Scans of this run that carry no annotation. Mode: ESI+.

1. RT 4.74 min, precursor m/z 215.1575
103.031: 15
143.994: 14
153.093: 8
157.900: 9
159.094: 20
161.095: 9
169.079: 9
174.993: 20
181.159: 8
182.985: 10
186.094: 9
192.982: 9
202.142: 9
215.157: 100

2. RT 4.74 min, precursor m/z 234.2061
118.918: 7
122.953: 7
123.017: 11
142.016: 10
156.981: 8
166.045: 6
173.010: 7
178.134: 6
186.184: 25
187.184: 7
192.962: 9
202.120: 12
202.876: 7
234.206: 100

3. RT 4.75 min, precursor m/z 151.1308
95.030: 6
106.065: 5
107.072: 7
110.019: 6
110.975: 6
112.993: 5
115.011: 7
120.083: 10
132.040: 6
134.096: 45
135.104: 100
136.106: 15
149.101: 7
151.131: 33

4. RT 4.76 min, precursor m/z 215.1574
103.037: 15
106.076: 9
125.985: 11
127.025: 11
131.028: 10
140.118: 11
143.040: 11
148.005: 12
154.948: 10
159.094: 11
161.097: 9
174.987: 9
193.001: 9
215.156: 100

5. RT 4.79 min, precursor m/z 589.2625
124.042: 16
278.044: 13
294.173: 13
343.983: 14
357.987: 13
458.262: 15
538.290: 100
538.792: 81
538.868: 16
539.299: 23
539.810: 20
543.539: 13
545.894: 14
589.265: 47

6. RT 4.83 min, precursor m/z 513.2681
120.082: 28
166.086: 15
175.029: 10
207.116: 22
231.017: 10
233.162: 14
253.118: 100
261.159: 31
348.189: 23
349.192: 10
366.203: 12
449.009: 10
496.270: 10
513.266: 30

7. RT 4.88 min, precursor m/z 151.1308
92.950: 5
93.068: 5
115.052: 7
118.060: 5
118.981: 5
120.081: 12
128.986: 5
132.081: 5
134.096: 34
135.104: 100
136.108: 17
137.106: 5
149.123: 5
151.132: 38

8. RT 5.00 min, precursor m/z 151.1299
97.086: 4
103.050: 4
106.065: 4
109.011: 4
120.049: 4
120.081: 21
121.091: 7
128.021: 4
132.002: 4
134.097: 24
135.104: 100
136.107: 7
137.116: 4
151.131: 22

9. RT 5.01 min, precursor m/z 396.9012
168.997: 22
189.949: 23
190.919: 15
213.020: 15
247.924: 95
248.927: 38
249.922: 49
257.923: 45
259.914: 16
303.120: 15
334.173: 15
346.987: 15
364.136: 17
396.902: 100

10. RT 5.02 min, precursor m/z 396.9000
112.991: 14
167.993: 11
185.976: 12
229.916: 22
229.970: 13
231.914: 11
247.926: 100
247.981: 18
249.925: 26
257.921: 26
258.917: 9
259.916: 10
358.942: 10
396.901: 59

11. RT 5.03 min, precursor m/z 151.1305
91.999: 6
97.937: 6
104.049: 6
106.992: 6
107.073: 6
110.009: 6
117.075: 5
120.081: 14
122.099: 5
127.025: 6
134.096: 52
135.104: 100
136.106: 16
151.130: 34

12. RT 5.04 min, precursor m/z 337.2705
131.001: 12
168.980: 14
205.942: 21
223.957: 16
241.962: 22
259.973: 13
277.981: 14
292.970: 15
303.167: 12
312.993: 12
313.911: 14
331.117: 13
334.035: 13
337.271: 100

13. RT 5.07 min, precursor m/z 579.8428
177.108: 52
219.114: 59
254.137: 49
283.077: 54
283.181: 53
301.133: 46
335.025: 70
453.058: 57
568.858: 66
570.879: 46
571.325: 87
571.826: 69
577.877: 57
579.844: 100

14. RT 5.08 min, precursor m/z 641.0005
213.119: 60
290.963: 53
319.096: 53
353.902: 55
411.013: 55
429.139: 51
451.970: 67
456.020: 60
456.402: 56
459.136: 54
540.028: 61
599.946: 52
602.035: 100
639.240: 55

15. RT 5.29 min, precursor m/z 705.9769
137.011: 11
274.940: 14
291.204: 12
346.998: 12
373.146: 14
432.895: 11
454.054: 12
485.311: 13
497.718: 12
616.872: 14
630.710: 13
644.006: 100
645.009: 16
646.041: 18

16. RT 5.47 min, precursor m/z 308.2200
117.093: 21
137.086: 21
139.076: 20
160.091: 19
163.041: 20
192.148: 24
193.018: 20
203.989: 24
206.055: 23
210.100: 20
231.059: 24
240.017: 23
264.964: 20
308.216: 100

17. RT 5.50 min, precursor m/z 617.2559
125.998: 41
175.071: 43
291.949: 39
292.953: 36
296.037: 38
324.050: 39
393.967: 42
438.282: 43
455.981: 46
475.994: 72
477.987: 47
528.729: 49
540.009: 100
558.031: 51

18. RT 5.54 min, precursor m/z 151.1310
103.048: 4
106.076: 4
107.074: 5
110.012: 5
110.976: 9
112.011: 4
120.080: 15
122.095: 6
132.007: 8
134.097: 39
135.103: 100
136.108: 17
140.998: 5
151.132: 32

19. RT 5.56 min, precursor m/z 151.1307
93.071: 5
110.976: 4
112.011: 5
118.064: 5
119.071: 5
120.081: 8
122.096: 9
132.083: 7
134.096: 43
135.104: 100
136.023: 6
136.111: 9
143.095: 5
151.129: 35

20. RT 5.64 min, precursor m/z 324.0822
114.057: 13
157.096: 100
167.987: 11
194.004: 19
210.157: 11
213.122: 12
224.002: 10
229.154: 12
259.040: 13
265.087: 11
280.948: 11
292.711: 12
298.054: 14
322.272: 11

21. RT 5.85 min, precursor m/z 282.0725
110.063: 16
115.089: 38
116.090: 14
120.053: 17
140.120: 14
153.128: 15
165.977: 12
167.145: 17
189.079: 13
194.010: 69
216.925: 13
237.016: 100
244.011: 16
282.072: 15

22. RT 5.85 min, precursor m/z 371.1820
136.977: 49
159.010: 46
219.070: 45
238.927: 45
250.987: 43
271.927: 43
284.116: 43
293.000: 45
308.939: 70
312.939: 45
328.997: 56
347.006: 43
353.182: 72
371.182: 100

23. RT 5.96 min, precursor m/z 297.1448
127.890: 13
132.981: 15
139.093: 14
139.111: 15
177.171: 13
209.134: 13
212.980: 14
247.239: 13
248.935: 13
251.037: 13
257.254: 21
269.123: 14
275.118: 15
297.143: 100

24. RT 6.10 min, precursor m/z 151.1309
95.073: 4
106.064: 3
108.078: 4
117.061: 3
118.064: 4
120.080: 10
121.089: 7
127.030: 3
128.984: 3
132.010: 3
134.096: 39
135.105: 100
136.106: 18
151.132: 21

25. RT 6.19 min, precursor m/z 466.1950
124.081: 7
225.106: 11
226.107: 10
239.114: 9
241.125: 9
272.110: 9
273.124: 11
285.120: 11
297.120: 15
304.120: 16
305.119: 10
401.155: 10
406.170: 30
466.197: 100

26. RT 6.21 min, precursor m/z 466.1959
259.111: 12
271.112: 12
273.109: 11
285.127: 23
304.118: 22
333.145: 13
347.154: 12
361.147: 13
378.141: 13
389.147: 12
390.161: 11
391.150: 30
406.170: 22
466.198: 100

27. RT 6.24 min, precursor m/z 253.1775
97.098: 11
107.011: 13
123.007: 12
135.988: 11
149.135: 13
159.015: 14
162.969: 12
172.945: 11
177.001: 11
194.983: 15
208.884: 11
235.063: 19
245.119: 11
253.175: 100

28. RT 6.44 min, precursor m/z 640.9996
144.077: 53
146.093: 100
166.090: 81
167.073: 44
177.110: 79
221.139: 47
250.142: 46
250.180: 42
267.174: 43
323.867: 53
328.811: 48
378.691: 47
438.020: 57
529.910: 45

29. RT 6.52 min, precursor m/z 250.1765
120.954: 10
129.065: 10
131.006: 8
139.946: 10
149.096: 9
169.005: 9
169.977: 7
172.064: 8
177.908: 8
178.062: 8
214.088: 7
216.857: 7
216.925: 8
250.176: 100

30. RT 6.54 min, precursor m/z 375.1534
213.104: 37
227.120: 21
255.109: 22
259.106: 36
269.114: 19
271.109: 27
272.116: 36
273.125: 29
274.120: 18
287.143: 24
288.143: 17
300.113: 36
373.199: 22
375.153: 100

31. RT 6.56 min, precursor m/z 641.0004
168.111: 50
207.787: 55
210.117: 52
250.175: 100
284.133: 58
323.699: 45
379.462: 57
426.073: 48
483.962: 50
502.949: 52
560.320: 45
602.019: 56
613.195: 50
623.196: 47

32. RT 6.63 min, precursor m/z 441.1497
127.955: 15
194.078: 12
223.127: 12
250.183: 12
251.091: 14
258.995: 14
266.123: 16
315.159: 12
365.071: 17
372.063: 13
379.303: 14
380.991: 12
387.114: 12
441.149: 100

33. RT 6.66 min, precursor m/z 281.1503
97.065: 7
136.079: 9
145.015: 7
148.975: 7
159.121: 9
166.986: 7
198.066: 8
243.011: 8
262.178: 7
264.922: 7
265.058: 7
265.103: 7
268.898: 7
281.149: 100

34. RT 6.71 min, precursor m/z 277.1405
98.984: 6
138.038: 7
159.116: 7
167.923: 7
173.055: 9
179.076: 7
201.046: 7
212.011: 6
216.948: 6
219.028: 7
250.061: 6
275.118: 6
275.153: 7
277.140: 100

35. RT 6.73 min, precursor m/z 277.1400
105.070: 8
140.918: 9
147.973: 11
184.904: 9
189.125: 9
213.163: 10
215.146: 13
219.993: 9
224.034: 10
238.048: 9
241.122: 9
259.166: 9
271.119: 9
277.140: 100

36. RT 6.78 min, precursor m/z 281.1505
115.910: 8
165.979: 12
171.120: 10
171.962: 10
211.157: 9
224.142: 9
243.014: 9
243.973: 10
245.150: 11
258.960: 11
258.982: 13
260.978: 9
279.171: 10
281.150: 100

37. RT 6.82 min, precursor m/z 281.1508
137.058: 7
147.973: 7
168.964: 7
178.972: 7
185.928: 7
195.067: 7
195.988: 7
198.021: 6
199.121: 7
247.242: 6
255.964: 7
265.242: 6
279.153: 7
281.151: 100

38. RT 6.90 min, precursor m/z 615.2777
251.118: 27
252.996: 15
275.944: 16
325.129: 14
343.129: 30
344.134: 14
402.186: 15
486.689: 15
495.200: 21
510.219: 14
554.217: 15
583.255: 100
584.253: 15
585.259: 19

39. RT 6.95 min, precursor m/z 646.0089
134.060: 7
179.049: 5
210.093: 6
227.116: 13
271.103: 12
287.142: 9
313.112: 9
331.127: 7
492.164: 6
493.179: 5
509.028: 6
538.568: 6
643.239: 6
644.012: 100

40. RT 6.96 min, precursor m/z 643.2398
178.050: 34
226.969: 18
253.094: 23
254.106: 22
269.126: 100
271.107: 50
287.136: 58
331.132: 26
448.195: 24
454.079: 25
492.172: 20
523.188: 19
538.798: 20
643.242: 29

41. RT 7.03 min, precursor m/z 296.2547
129.969: 9
130.999: 8
168.140: 9
180.076: 8
185.033: 11
196.069: 11
239.232: 10
257.251: 8
261.161: 11
263.169: 9
265.029: 8
269.038: 8
271.945: 8
296.255: 100

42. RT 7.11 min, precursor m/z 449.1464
163.012: 26
175.014: 26
182.036: 20
254.981: 21
329.273: 18
337.022: 65
338.044: 18
392.955: 17
393.086: 100
394.089: 34
396.121: 20
399.423: 23
411.096: 18
449.147: 43

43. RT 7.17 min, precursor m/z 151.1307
110.013: 2
114.954: 3
115.001: 3
120.080: 7
122.099: 3
128.984: 3
134.097: 39
134.934: 3
135.105: 100
135.819: 3
136.107: 18
137.113: 2
148.109: 4
151.131: 37

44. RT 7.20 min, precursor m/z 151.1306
93.066: 3
108.080: 3
110.974: 3
116.932: 4
118.966: 3
120.081: 13
121.086: 3
129.061: 3
134.096: 32
135.104: 100
136.106: 12
139.060: 4
148.117: 4
151.131: 23

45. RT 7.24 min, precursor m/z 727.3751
158.076: 5
201.080: 5
305.984: 5
341.174: 4
374.920: 5
409.161: 100
410.166: 33
411.161: 10
425.143: 7
427.006: 4
472.187: 5
486.197: 6
610.202: 6
645.025: 5

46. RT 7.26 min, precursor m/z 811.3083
184.069: 15
298.129: 8
306.172: 8
409.159: 19
425.136: 100
426.137: 43
427.128: 21
429.246: 9
471.206: 10
506.741: 9
551.596: 9
583.271: 8
627.067: 8
650.257: 9

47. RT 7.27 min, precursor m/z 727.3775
244.994: 9
341.202: 9
346.998: 9
365.170: 13
402.225: 9
409.165: 100
410.165: 22
411.173: 9
413.256: 9
415.934: 9
447.909: 9
479.223: 9
489.054: 9
525.180: 9

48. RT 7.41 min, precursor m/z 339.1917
133.064: 13
172.119: 13
173.133: 13
263.130: 13
272.139: 14
279.083: 14
295.089: 14
296.996: 16
301.221: 15
317.204: 17
325.995: 14
337.111: 38
337.269: 28
339.191: 100

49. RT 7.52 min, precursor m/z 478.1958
179.062: 16
210.117: 15
220.205: 16
273.207: 16
299.135: 22
304.122: 25
323.119: 16
342.236: 15
363.248: 16
388.172: 16
403.127: 16
415.155: 15
418.174: 16
478.196: 100

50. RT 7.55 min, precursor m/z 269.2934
101.932: 9
109.100: 11
119.085: 10
157.101: 9
158.955: 10
176.970: 10
209.088: 9
213.232: 18
226.127: 11
229.088: 10
238.094: 9
239.962: 10
247.217: 9
269.294: 100

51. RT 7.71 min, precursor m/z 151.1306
103.056: 2
118.069: 2
119.073: 4
120.081: 9
121.088: 3
122.096: 5
123.101: 2
132.005: 2
134.097: 25
135.104: 100
136.106: 12
137.112: 3
151.133: 17

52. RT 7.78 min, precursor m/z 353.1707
107.087: 13
135.010: 12
183.060: 13
187.078: 10
188.016: 11
245.128: 15
247.130: 13
261.181: 16
280.322: 12
285.060: 11
287.046: 13
287.987: 12
305.977: 13
353.172: 100

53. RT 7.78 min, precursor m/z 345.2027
118.066: 12
155.055: 14
164.077: 13
193.101: 15
220.182: 14
224.076: 12
229.136: 13
249.120: 11
271.096: 12
326.912: 12
343.080: 11
343.227: 16
343.260: 14
345.201: 100

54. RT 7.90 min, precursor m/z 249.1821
119.048: 13
131.008: 12
132.092: 13
136.988: 11
167.037: 12
177.983: 14
195.028: 12
198.136: 12
207.130: 11
210.013: 11
210.928: 11
217.109: 16
223.112: 12
249.182: 100

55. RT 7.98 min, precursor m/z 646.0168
211.206: 4
225.108: 4
251.163: 4
295.188: 5
359.226: 6
365.010: 4
482.920: 4
487.286: 4
513.898: 4
622.028: 5
644.008: 100
644.102: 5
644.236: 5
646.022: 5

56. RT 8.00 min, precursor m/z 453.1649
130.069: 10
138.999: 12
171.027: 14
223.127: 11
231.949: 12
274.155: 11
303.112: 10
339.209: 11
349.103: 11
353.277: 13
372.093: 13
391.099: 10
409.131: 12
453.168: 100

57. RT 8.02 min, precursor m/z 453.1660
179.110: 13
194.969: 16
226.193: 13
246.023: 11
282.037: 12
300.045: 12
326.009: 14
326.099: 13
337.119: 13
348.033: 12
387.028: 12
403.926: 12
422.461: 13
453.166: 100

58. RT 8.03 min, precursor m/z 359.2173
141.007: 9
186.097: 9
243.101: 10
253.274: 9
276.953: 10
281.215: 9
283.208: 10
288.988: 9
313.095: 9
313.892: 11
328.785: 11
338.165: 10
357.203: 45
359.219: 100

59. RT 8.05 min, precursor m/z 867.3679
120.045: 3
247.092: 3
388.941: 3
437.191: 6
437.316: 3
438.188: 5
453.020: 4
453.165: 100
454.170: 42
455.168: 17
457.284: 3
539.136: 3
702.102: 3
790.269: 3

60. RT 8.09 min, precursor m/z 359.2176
103.056: 3
176.983: 3
187.980: 3
223.972: 3
258.976: 4
275.068: 4
295.031: 3
314.717: 3
324.107: 4
327.120: 4
339.293: 3
341.085: 4
357.203: 8
359.218: 100

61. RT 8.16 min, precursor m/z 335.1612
109.063: 8
121.100: 7
173.128: 7
187.086: 6
212.057: 7
213.164: 8
215.139: 7
246.995: 8
257.184: 7
275.164: 7
318.217: 8
331.210: 7
333.206: 14
335.160: 100

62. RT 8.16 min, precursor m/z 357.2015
167.060: 9
185.076: 10
202.950: 10
210.111: 9
229.923: 9
264.119: 9
311.123: 8
333.232: 10
337.189: 11
351.879: 10
355.097: 9
355.184: 10
355.285: 8
357.203: 100

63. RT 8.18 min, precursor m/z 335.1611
151.118: 11
157.101: 13
160.089: 12
171.114: 11
177.951: 12
185.031: 11
221.119: 12
228.934: 13
252.964: 11
266.209: 12
298.191: 12
317.210: 17
319.218: 27
335.160: 100

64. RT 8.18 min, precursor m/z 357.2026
143.999: 10
158.965: 9
176.986: 8
209.077: 9
287.117: 10
291.069: 9
297.226: 10
314.160: 11
316.202: 12
329.121: 11
342.231: 10
346.094: 9
355.187: 11
357.203: 100

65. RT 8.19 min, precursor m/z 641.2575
171.063: 78
174.054: 78
267.111: 79
297.127: 79
301.130: 79
339.187: 72
340.236: 73
347.236: 90
357.222: 100
372.109: 76
476.157: 85
523.466: 85
552.185: 72
568.267: 76

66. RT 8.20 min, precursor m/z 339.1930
155.107: 15
159.084: 15
163.118: 13
215.146: 16
233.153: 27
261.126: 13
300.912: 15
301.214: 18
302.221: 14
319.224: 26
320.228: 18
337.106: 30
337.272: 18
339.195: 100

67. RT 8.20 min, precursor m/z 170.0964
93.061: 7
116.932: 9
118.903: 8
121.030: 10
122.929: 4
143.069: 8
143.085: 7
153.076: 10
154.073: 8
155.070: 10
168.080: 10
170.096: 100

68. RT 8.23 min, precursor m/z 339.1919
98.990: 10
107.089: 10
161.133: 13
163.089: 10
173.128: 16
177.080: 11
233.155: 31
261.184: 15
273.210: 11
319.227: 36
337.176: 13
337.236: 10
337.269: 23
339.194: 100

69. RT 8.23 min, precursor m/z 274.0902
96.080: 19
105.937: 12
125.119: 10
128.956: 11
138.124: 15
139.135: 100
140.141: 42
157.011: 13
161.115: 10
161.963: 11
172.118: 14
195.106: 14
254.127: 11
274.089: 50

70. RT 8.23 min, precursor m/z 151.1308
91.053: 3
106.066: 3
107.110: 4
109.086: 3
118.075: 3
120.080: 13
122.061: 3
122.098: 3
123.108: 3
134.097: 46
135.104: 100
136.106: 18
137.121: 3
151.131: 30

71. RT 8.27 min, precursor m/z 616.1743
224.002: 10
244.976: 12
247.934: 10
343.231: 10
383.111: 11
426.369: 10
452.224: 11
498.153: 25
527.883: 10
557.158: 51
558.169: 24
595.645: 10
614.173: 14
616.175: 100

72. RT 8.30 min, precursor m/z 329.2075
112.078: 15
226.097: 14
241.156: 15
246.058: 15
249.997: 19
253.132: 16
254.105: 19
278.073: 14
285.125: 21
294.928: 14
301.152: 32
327.199: 14
327.228: 16
329.208: 100

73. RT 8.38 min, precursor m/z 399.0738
105.031: 19
149.059: 37
150.063: 16
160.995: 27
161.996: 14
179.000: 38
197.011: 17
215.018: 16
227.062: 14
267.051: 16
334.104: 24
367.169: 15
369.021: 17
399.075: 100

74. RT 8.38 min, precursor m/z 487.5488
105.033: 28
149.058: 31
160.992: 18
173.077: 46
178.997: 19
197.011: 17
249.039: 18
253.043: 13
334.046: 12
334.093: 100
343.659: 13
389.102: 12
399.065: 22
475.107: 15

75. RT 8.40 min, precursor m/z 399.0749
97.971: 24
105.033: 17
149.058: 39
160.990: 43
179.001: 25
180.004: 17
197.017: 25
243.017: 17
334.086: 17
357.203: 21
367.999: 19
370.153: 17
392.186: 17
399.078: 100

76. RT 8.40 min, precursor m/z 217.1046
105.033: 100
160.991: 87
174.988: 11
179.003: 74
179.996: 12
184.236: 12
186.047: 10
195.011: 11
195.048: 27
197.011: 32
198.013: 28
204.048: 18
215.022: 18
217.103: 50

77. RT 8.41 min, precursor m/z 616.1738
258.908: 8
263.954: 9
293.007: 6
300.288: 7
323.953: 7
337.101: 12
417.108: 7
555.163: 14
557.165: 60
558.161: 35
559.173: 10
614.179: 16
614.265: 9
616.171: 100

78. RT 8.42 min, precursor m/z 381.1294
111.082: 7
149.061: 6
178.054: 8
199.045: 7
313.205: 6
322.097: 6
339.015: 7
339.191: 8
341.211: 14
343.222: 6
344.050: 8
359.216: 8
363.107: 10
381.131: 100

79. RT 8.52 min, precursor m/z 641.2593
179.124: 46
253.094: 39
253.126: 59
283.010: 46
296.102: 45
299.120: 38
311.120: 50
323.176: 43
337.099: 61
443.476: 43
476.183: 100
477.181: 54
609.211: 41
641.255: 71

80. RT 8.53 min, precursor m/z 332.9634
122.011: 8
135.020: 7
138.971: 8
165.974: 24
166.986: 85
167.987: 17
168.982: 14
170.000: 11
197.949: 11
232.948: 10
297.180: 8
311.664: 8
317.204: 13
332.962: 100

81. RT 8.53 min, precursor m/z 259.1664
124.974: 11
133.928: 14
157.013: 13
191.016: 11
201.077: 11
201.984: 11
203.144: 11
205.952: 15
221.035: 20
227.107: 12
234.941: 12
247.008: 10
257.248: 12
259.168: 100

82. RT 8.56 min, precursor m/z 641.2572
263.153: 57
330.207: 54
395.662: 57
404.119: 54
424.948: 61
428.175: 57
476.180: 100
479.973: 55
483.979: 60
489.159: 53
494.189: 68
554.212: 56
591.233: 54
641.251: 75

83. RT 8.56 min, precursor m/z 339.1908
147.976: 12
155.108: 13
184.945: 13
237.097: 17
242.019: 17
243.036: 14
289.167: 12
299.874: 13
303.232: 21
314.096: 13
319.224: 18
320.132: 12
337.106: 100
339.192: 27

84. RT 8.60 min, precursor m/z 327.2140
91.055: 14
117.011: 10
132.929: 10
169.946: 10
180.966: 11
203.966: 9
261.123: 10
267.262: 12
284.009: 10
285.281: 9
306.148: 11
307.221: 10
324.975: 9
327.213: 100

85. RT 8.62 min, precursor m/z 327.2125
112.923: 7
139.149: 7
150.133: 8
205.090: 8
221.107: 8
242.066: 9
251.870: 10
258.137: 8
268.272: 8
276.198: 7
296.969: 8
308.307: 7
325.213: 9
327.213: 100

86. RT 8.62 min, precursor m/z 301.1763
117.067: 13
133.107: 18
135.083: 15
157.098: 19
163.112: 13
186.918: 13
201.161: 14
231.114: 15
234.978: 13
243.179: 13
269.218: 15
275.108: 15
285.217: 16
301.178: 100

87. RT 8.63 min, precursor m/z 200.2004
137.966: 10
142.099: 12
148.070: 10
156.076: 11
158.960: 16
164.991: 9
165.085: 11
177.086: 10
177.137: 9
179.012: 11
182.963: 11
185.099: 11
186.093: 20
200.202: 100

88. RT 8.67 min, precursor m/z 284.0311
109.013: 11
124.019: 13
129.072: 7
133.101: 9
139.112: 7
175.013: 10
185.094: 7
188.087: 7
219.049: 7
224.041: 27
225.048: 15
257.020: 18
263.140: 7
284.031: 100

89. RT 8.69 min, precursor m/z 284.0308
111.023: 4
124.021: 13
149.016: 7
149.099: 4
159.136: 4
177.015: 4
179.155: 4
224.039: 28
225.042: 8
228.940: 4
257.021: 20
258.019: 8
282.173: 6
284.031: 100

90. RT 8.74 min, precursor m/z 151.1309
104.049: 2
119.082: 3
120.081: 8
121.096: 2
122.059: 2
122.094: 3
128.021: 4
132.024: 2
132.089: 2
134.096: 26
135.104: 100
136.107: 16
138.092: 2
151.131: 21

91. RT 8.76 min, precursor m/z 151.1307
106.064: 2
118.072: 2
120.080: 6
122.096: 3
134.096: 29
135.104: 100
136.108: 16
151.130: 15

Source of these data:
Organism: Streptococcus pneumoniae
Instrument: maXis
Sample: material: biofilm extract
Title: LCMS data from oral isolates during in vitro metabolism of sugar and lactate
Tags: oral bacteria
